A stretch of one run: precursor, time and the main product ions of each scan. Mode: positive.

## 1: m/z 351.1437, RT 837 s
mass            norm. int. %
157.1013        21
173.0963        23
185.0963        23
187.1118        24
189.0911        25
199.0757        21
199.1116        29
203.1067        38
213.0910        35
215.1065        22
217.0864        28
217.1224        25
227.1068        34
229.1221        19
231.1019        51
231.1380        23
245.0803        22
245.1174        48
255.1019        24
255.1382        20
259.0962        42
259.1322        32
273.1119        68
273.1484        29
277.1059        22
287.1278        41
287.1644        23
291.1213        54
301.1062        36
305.1382        64
315.1225        22
315.1595        28
319.1177        39
333.1325        64
333.1678        46
351.1406        100

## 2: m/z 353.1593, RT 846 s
mass            norm. int. %
159.0804        39
173.0961        48
187.0753        45
187.1119        46
189.0912        45
191.1068        39
201.0909        57
203.1067        38
205.0863        40
215.0704        39
215.1069        64
219.1019        39
229.0861        41
229.1225        57
233.0810        50
233.1174        46
243.1021        46
247.0965        68
247.1330        56
257.1172        57
261.1117        79
275.0915        69
275.1276        82
289.1061        47
289.1436        56
293.1018        56
293.1380        60
303.1221        68
307.1176        54
307.1537        59
317.1385        52
321.0960        49
321.1317        72
335.1120        55
335.1481        95
353.1571        100

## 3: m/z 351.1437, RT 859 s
mass            norm. int. %
171.1167        23
173.0963        28
185.0963        26
187.1118        25
189.0912        23
199.1119        21
203.1068        34
213.0912        37
217.0862        30
217.1225        28
227.1069        35
229.1227        27
231.1018        46
231.1380        22
245.0807        23
245.1174        48
255.1017        29
259.0961        40
259.1330        32
263.1280        20
273.1121        69
273.1488        29
277.1061        26
287.1276        38
287.1643        28
291.1217        60
301.1065        33
301.1433        21
305.1381        54
305.1746        29
315.1596        26
319.1146        42
319.1545        21
333.1328        66
333.1687        51
351.1415        100

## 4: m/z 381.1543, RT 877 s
mass            norm. int. %
159.0807        32
173.0962        33
187.1115        33
189.0911        29
197.0963        28
201.0910        56
205.1226        48
215.1068        66
225.0911        35
229.0862        32
229.1221        39
233.1176        30
243.1019        59
243.1382        42
247.0976        27
257.1172        64
261.1123        46
271.0964        45
271.1328        38
275.1278        64
285.1122        57
285.1483        35
289.1064        53
289.1432        50
303.1228        100
303.1585        39
317.1386        41
321.1326        69
331.1176        64
331.1535        36
335.1480        54
345.1337        29
349.1264        65
363.1434        72
363.1800        42
381.1514        62

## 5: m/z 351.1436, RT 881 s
mass            norm. int. %
173.0963        26
185.0963        34
187.1120        24
189.0910        31
199.1117        33
203.1069        37
213.0910        38
217.0861        32
217.1225        33
227.1068        41
229.1224        22
231.1018        53
231.1380        28
241.0859        26
245.0808        24
245.1173        55
255.1016        28
255.1378        23
259.0968        38
259.1327        41
263.1280        24
273.1123        57
273.1485        38
277.1065        23
287.1275        40
287.1645        25
291.1223        59
301.1066        32
301.1440        28
305.1380        53
305.1739        26
315.1590        28
319.1165        40
333.1329        65
333.1691        53
351.1418        100

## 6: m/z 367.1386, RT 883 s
mass            norm. int. %
59.0494         64
173.0960        39
201.0911        45
215.1066        61
219.1017        49
229.0862        67
229.1225        61
233.1177        42
243.1018        57
243.1380        48
247.0966        64
247.1327        39
257.0808        37
257.1174        52
261.1123        62
261.1491        38
271.0966        41
271.1327        53
275.0912        49
275.1276        60
289.1069        100
289.1434        70
303.1222        53
303.1588        56
307.1171        77
307.1520        38
317.1016        56
317.1381        65
321.1334        51
321.1692        37
331.1538        47
335.1113        88
335.1473        54
349.1276        65
349.1640        74
367.1359        63

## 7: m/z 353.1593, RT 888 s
mass            norm. int. %
159.1169        34
173.0962        50
177.0913        35
187.0755        35
187.1118        50
189.0911        35
191.1063        34
201.0912        52
205.0860        41
205.1225        41
215.0705        37
215.1070        72
219.1018        46
229.0863        36
229.1225        63
233.0807        42
233.1176        55
243.1017        43
247.0969        54
247.1333        56
257.1175        52
261.0764        35
261.1127        70
275.0921        41
275.1281        100
279.1230        42
289.1437        57
293.1016        40
293.1381        79
303.1230        91
307.1541        53
321.0985        40
321.1325        81
335.1487        84
335.1844        36
353.1568        78

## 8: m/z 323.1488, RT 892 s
mass            norm. int. %
133.1012        21
157.1013        21
159.0803        21
159.1168        20
161.0962        23
171.1171        24
175.0754        24
175.1119        27
185.0964        31
189.0912        36
189.1277        20
199.1119        29
201.1273        20
203.0706        28
203.1067        45
213.0912        23
217.0862        31
217.1226        55
227.1070        27
231.0655        24
231.1018        44
231.1384        26
235.1330        41
245.0811        30
245.1174        68
249.1129        27
259.1333        37
263.0911        36
263.1277        55
273.1121        36
277.1439        54
287.1277        23
291.1219        52
305.1382        64
305.1742        34
323.1468        100

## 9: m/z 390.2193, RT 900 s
mass            norm. int. %
91.0543         2
121.1011        2
155.0704        2
159.1170        2
164.1069        2
167.0706        2
178.0995        2
189.0915        1
191.1069        2
203.1069        1
217.0858        1
218.8851        2
221.0810        2
235.0969        2
263.0917        2
267.1230        2
281.1020        3
291.1222        2
295.1176        3
305.1391        1
309.0965        2
312.1298        2
312.1652        2
313.1279        2
323.1120        3
323.1479        2
327.1426        1
330.1394        2
341.1228        3
354.2427        3
355.1379        2
358.1306        3
358.1658        2
372.1476        4
372.1784        4
390.2195        100

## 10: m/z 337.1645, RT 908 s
mass            norm. int. %
145.1012        26
159.1169        25
161.0959        29
171.1168        31
173.0962        30
175.0754        27
185.0961        26
187.1115        28
189.0910        41
199.0755        28
199.1118        39
203.1066        46
213.0909        25
213.1275        31
217.0860        51
217.1225        46
231.1017        53
231.1380        52
241.1225        27
245.0810        38
245.1171        48
245.1537        28
259.0970        49
259.1329        71
263.1283        28
273.1487        44
277.1060        60
277.1433        48
287.1277        42
291.1224        37
291.1588        53
301.1436        27
305.1008        37
305.1375        52
319.1539        67
337.1628        100

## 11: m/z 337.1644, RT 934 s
mass            norm. int. %
145.1012        28
157.1012        27
171.1168        30
173.0964        24
189.0910        29
199.0757        24
199.1118        35
203.0704        25
203.1067        41
213.0913        24
213.1277        29
217.0862        43
217.1226        46
227.1069        29
231.1020        45
231.1384        47
235.1333        24
241.1224        36
245.0813        36
245.1174        46
259.0968        40
259.1331        70
263.0920        30
263.1280        30
273.1121        26
273.1491        32
277.1075        47
277.1434        40
287.1281        41
291.1225        27
291.1593        43
301.1433        27
305.1022        32
305.1364        51
319.1538        78
337.1624        100

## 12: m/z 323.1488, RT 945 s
mass            norm. int. %
123.0805        20
133.1013        39
145.1012        21
151.0755        20
151.1118        21
157.1012        21
159.1170        22
161.0961        25
171.1169        24
175.0756        20
175.1121        21
177.0911        19
185.0964        31
187.1118        22
189.0910        28
189.1278        21
199.1118        22
203.0706        20
203.1068        53
217.0862        25
217.1225        45
227.1071        22
231.1018        50
231.1382        29
245.1176        59
249.1125        33
259.1332        21
263.0926        21
263.1279        59
273.1121        42
277.1438        42
291.1219        60
291.1961        21
305.1383        41
305.1743        35
323.1472        100

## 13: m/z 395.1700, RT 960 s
mass            norm. int. %
161.0959        30
173.0959        31
187.1119        30
203.1065        31
215.1068        54
217.1220        34
225.0911        32
229.1227        55
239.1063        35
243.1017        48
243.1386        46
257.1173        73
257.1530        31
271.1329        59
275.1280        49
285.1120        66
285.1485        34
289.1069        34
289.1437        48
299.1284        53
299.1639        41
303.1228        76
303.1597        50
317.1388        100
317.1735        47
321.1325        34
331.1176        37
331.1532        35
335.1476        71
345.1335        76
345.1693        56
349.1646        49
363.1436        92
377.1594        72
377.1948        39
395.1679        65

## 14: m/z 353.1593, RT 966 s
mass            norm. int. %
159.0805        32
173.0964        46
177.0912        35
187.0755        29
187.1119        40
191.1069        38
201.0910        61
203.1070        27
205.0861        26
205.1228        47
215.1069        70
219.1019        45
229.0862        36
229.1226        37
233.1176        64
243.1021        40
247.0965        32
247.1332        56
257.1173        38
257.1538        29
261.1126        69
261.1489        26
275.1279        100
275.1642        31
279.1230        70
289.1071        39
289.1439        28
293.1380        77
303.1233        50
303.1588        49
307.1536        40
321.1329        72
321.1676        32
335.1488        42
335.1844        31
353.1555        71

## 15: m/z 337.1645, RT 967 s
mass            norm. int. %
145.1013        28
147.1168        26
157.1014        30
159.1169        25
171.1169        32
173.0962        29
173.1328        25
177.0912        24
185.0963        25
189.0911        39
199.1120        33
203.1067        42
213.1273        27
217.0864        47
217.1224        57
227.1071        33
231.1020        42
231.1381        53
241.1223        25
245.0809        37
245.1174        52
245.1538        38
259.0974        27
259.1332        86
263.1283        26
273.1489        38
277.1071        31
277.1438        65
287.1279        42
291.1594        50
301.1433        32
305.1009        34
305.1383        79
319.1542        76
319.1895        27
337.1626        100

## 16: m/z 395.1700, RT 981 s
mass            norm. int. %
73.0648         42
145.0860        64
173.0960        37
187.1118        33
215.1068        57
229.0866        31
229.1223        56
239.1064        31
243.1019        54
243.1382        46
257.1174        78
257.1538        34
261.1123        31
271.1332        63
275.1277        53
285.1124        70
285.1487        43
289.1073        31
289.1437        56
299.1283        39
299.1639        42
303.1227        74
303.1594        46
317.1385        97
317.1740        46
321.1333        33
331.1172        33
331.1540        57
335.1479        58
345.1327        65
345.1692        51
363.1436        100
363.1791        45
377.1584        60
377.1962        41
395.1672        81

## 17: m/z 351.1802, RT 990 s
mass            norm. int. %
145.1015        37
159.1172        35
171.1170        41
185.0962        36
199.0757        40
199.1119        38
203.1068        52
205.1223        35
213.0909        54
213.1275        51
217.0863        42
217.1224        61
227.1068        49
227.1428        47
231.1019        82
231.1381        52
241.1225        42
245.1176        77
245.1538        51
255.1383        46
259.0967        74
259.1332        83
263.1282        39
273.1127        70
273.1485        92
277.1437        56
287.1645        41
291.1229        85
291.1588        76
301.1438        69
305.1747        48
315.1595        36
319.1178        55
319.1540        91
333.1693        100
351.1780        100

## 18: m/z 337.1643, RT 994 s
mass            norm. int. %
151.0755        35
157.1013        33
171.1170        31
173.0960        31
185.0962        27
189.0912        31
189.1275        28
199.1118        35
203.1066        47
213.1274        33
217.0861        35
217.1226        55
227.1068        36
231.1018        43
231.1382        59
235.1329        69
241.1224        34
245.0812        35
245.1174        76
259.0973        29
259.1332        84
259.1695        28
263.1286        29
273.1124        31
273.1486        32
277.1075        41
277.1434        75
287.1276        55
287.1638        28
291.1596        47
305.1012        33
305.1378        87
305.1727        32
319.1540        67
319.1895        34
337.1609        100

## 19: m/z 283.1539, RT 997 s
mass            norm. int. %
81.0700         12
95.0856         16
107.0856        10
119.0857        10
121.0651        10
121.1013        18
123.0805        21
133.1013        10
135.0806        13
145.1014        16
149.0600        12
149.0961        27
163.0755        17
163.1119        22
173.0961        15
177.0911        18
187.1119        13
191.0704        20
191.1067        38
195.1019        11
205.0862        11
205.1224        39
209.0811        12
209.1175        19
219.1019        15
223.0970        21
223.1118        11
223.1329        32
233.1174        33
233.1538        12
237.1485        10
251.0922        16
251.1279        45
265.1436        18
265.1804        11
283.1521        100

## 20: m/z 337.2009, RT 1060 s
mass            norm. int. %
105.0700        44
119.0856        72
121.1013        67
123.0807        38
131.0857        42
133.1015        53
135.0806        37
145.1011        33
157.1013        37
171.1169        41
173.1328        94
185.0964        38
189.0910        36
191.1433        40
199.1119        60
203.1067        59
213.1280        39
217.0860        44
217.1227        66
227.1068        52
231.1384        70
241.1228        36
245.1178        68
259.1333        100
259.1692        54
263.1293        33
273.1131        33
277.1441        85
287.1280        48
287.1643        81
291.1593        38
305.1386        85
305.1750        76
319.1538        45
319.1902        77
337.1980        69

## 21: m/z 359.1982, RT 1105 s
mass            norm. int. %
81.0700         97
93.0699         55
95.0492         72
95.0856         36
105.0701        36
107.0856        52
109.0650        80
119.0857        46
121.1012        94
123.0804        56
123.1170        100
125.0962        45
131.0857        41
133.1012        45
135.1169        51
145.1013        77
149.0964        36
159.1173        34
161.0966        50
163.1120        65
171.1171        39
173.0965        53
175.1120        37
211.1121        35
229.1226        36
239.1439        34
253.1229        34
259.1695        34
273.1852        95
285.1489        34
291.1958        41
299.1640        64
305.2113        39
309.1626        36
327.1583        64
341.1882        90

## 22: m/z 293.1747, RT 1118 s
mass            norm. int. %
95.0856         7
107.0856        9
109.1012        5
119.0855        8
131.0856        5
133.1012        6
137.0960        5
145.1014        8
147.0804        5
147.1169        6
151.1116        7
159.0804        6
159.1172        10
171.1171        5
173.0961        10
173.1324        9
187.1119        8
191.1065        5
197.1330        7
201.0910        8
201.1272        6
205.1227        7
215.1068        6
215.1431        15
216.9640        5
219.1024        7
219.1383        8
233.1167        11
233.1536        26
243.1384        13
247.1694        7
261.1114        8
261.1487        51
275.1649        12
275.2016        7
293.1729        100

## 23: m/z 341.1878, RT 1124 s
mass            norm. int. %
79.0543         18
81.0699         42
93.0699         22
95.0492         27
95.0856         32
105.0700        16
107.0856        24
109.0648        25
109.1013        16
119.0855        19
121.1011        36
131.0857        29
133.1013        25
135.0807        21
135.1169        30
137.0962        17
145.1011        28
147.0806        18
149.0964        24
157.1013        20
159.1169        17
161.0963        19
163.1119        24
171.1167        18
189.1277        16
203.1068        17
211.1331        18
231.1379        17
249.1122        17
273.1852        45
291.1600        19
291.1957        36
305.2110        29
309.1696        21
323.2214        17
341.1915        100

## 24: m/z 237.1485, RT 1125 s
mass            norm. int. %
57.0702         3
67.0545         3
81.0337         3
81.0700         8
93.0700         7
95.0856         9
107.0492        4
107.0856        5
109.0650        3
109.1014        3
111.0442        4
113.0234        4
119.0857        5
121.1013        7
123.0805        4
123.1171        3
131.0857        5
133.1014        6
135.1170        9
145.1014        5
149.0181        7
149.0961        3
149.1327        7
159.1171        14
161.1326        10
163.1121        5
177.0912        6
177.1276        13
187.1122        5
191.1431        4
201.1639        5
205.0876        5
205.1226        13
219.1384        5
219.1745        5
237.1467        100

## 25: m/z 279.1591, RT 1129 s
mass            norm. int. %
57.0702         9
95.0857         4
121.1013        4
133.1011        4
145.1013        5
147.1171        3
149.0235        80
159.1169        6
167.0338        3
173.1327        4
187.1119        5
195.1014        4
201.1277        6
205.0864        5
205.1228        4
219.1021        4
219.1382        7
229.1226        4
233.1537        5
247.0972        5
247.1330        18
247.1697        4
261.1490        6
261.1853        4
279.1576        100

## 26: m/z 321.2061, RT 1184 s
mass            norm. int. %
81.0699         7
93.0700         9
95.0857         8
105.0700        7
107.0856        10
109.1014        7
119.0857        9
121.1015        7
123.0804        7
131.0857        8
133.1013        9
137.0964        9
145.1015        7
149.0963        8
159.1169        8
161.0962        6
163.0756        11
163.1120        6
165.0912        12
173.1329        7
175.1120        9
187.1120        11
191.1437        7
201.1276        10
219.1379        14
229.1223        12
243.1384        6
243.1748        10
261.1485        14
261.1849        12
271.1336        6
271.1692        17
289.1438        9
289.1801        53
303.1954        13
321.2042        100

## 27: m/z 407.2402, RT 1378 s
mass            norm. int. %
65.9090         3
82.9406         3
173.9769        3
216.1421        10
216.1548        6
288.7879        3
297.0894        3
331.2247        6
375.2139        18
407.2409        100

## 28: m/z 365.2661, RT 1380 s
mass            norm. int. %
66.9481         4
93.0699         7
95.0856         9
109.1010        7
121.1013        9
138.8820        6
177.1635        6
261.2209        6
279.2313        8
293.2476        7
365.2657        100

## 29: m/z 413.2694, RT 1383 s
mass            norm. int. %
57.9035         3
74.9915         3
83.9336         3
164.9375        3
190.8880        3
245.9312        3
247.7422        3
257.9995        3
318.2527        4
319.2598        14
349.2713        49
394.9433        3
413.2690        100

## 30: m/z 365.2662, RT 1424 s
mass            norm. int. %
83.0359         5
115.0330        6
159.1412        5
186.7954        5
217.0473        9
217.0588        11
301.6995        6
304.2075        6
333.2066        6
365.2664        100

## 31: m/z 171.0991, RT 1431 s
mass            norm. int. %
55.0546         5
69.0700         6
83.0855         11
89.0710         5
93.0700         7
97.0650         5
107.0853        6
111.0446        4
111.0807        5
111.1169        5
125.0963        7
135.1174        4
153.0908        6
153.1276        6
154.0865        5
171.0992        100

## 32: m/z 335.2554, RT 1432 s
mass            norm. int. %
51.9072         5
83.0854         8
107.0854        9
131.0786        7
144.0691        8
182.0031        7
228.8470        6
303.2332        15
317.2480        12
335.2557        100

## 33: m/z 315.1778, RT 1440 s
mass            norm. int. %
69.0700         4
81.0701         5
109.1014        7
133.8882        4
136.9117        4
200.8408        4
225.0509        5
253.8062        5
315.1781        100

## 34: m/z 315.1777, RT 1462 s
mass            norm. int. %
62.0322         4
71.9074         4
76.0900         4
81.0698         5
95.0855         7
109.1011        7
121.0321        5
123.1170        5
141.0909        5
186.8493        5
205.1929        4
251.2009        8
265.2155        6
315.1779        100

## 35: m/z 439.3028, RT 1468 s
mass            norm. int. %
268.7764        6
284.2275        6
304.1795        11
379.2808        21
439.3027        100

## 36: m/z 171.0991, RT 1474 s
mass            norm. int. %
56.0331         5
69.0701         10
83.0856         17
89.0712         10
105.9440        6
107.0857        10
111.0441        8
111.0804        12
135.1171        7
171.0993        100

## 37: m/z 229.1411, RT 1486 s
mass            norm. int. %
81.0700         5
95.0858         6
133.1016        4
151.1119        6
215.1646        8
229.1416        100

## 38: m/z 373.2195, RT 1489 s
mass            norm. int. %
74.9024         5
121.0071        5
175.8875        6
331.2242        6
373.2192        100

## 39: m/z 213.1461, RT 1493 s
mass            norm. int. %
87.0062         5
159.9419        6
213.1463        100

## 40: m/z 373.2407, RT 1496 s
mass            norm. int. %
69.0701         37
81.0699         36
95.0856         61
101.9831        29
123.1169        39
135.1166        49
217.1951        100
235.2058        71
242.1106        36
288.0188        35
305.2134        35
335.2560        51

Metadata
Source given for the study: environmental samples
Study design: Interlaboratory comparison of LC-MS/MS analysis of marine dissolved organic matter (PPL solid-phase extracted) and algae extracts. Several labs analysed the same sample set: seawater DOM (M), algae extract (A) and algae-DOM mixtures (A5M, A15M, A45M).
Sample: material: algae extract 45% in marine DOM; method: laboratory 24; extract: PPL solid-phase extraction
Title: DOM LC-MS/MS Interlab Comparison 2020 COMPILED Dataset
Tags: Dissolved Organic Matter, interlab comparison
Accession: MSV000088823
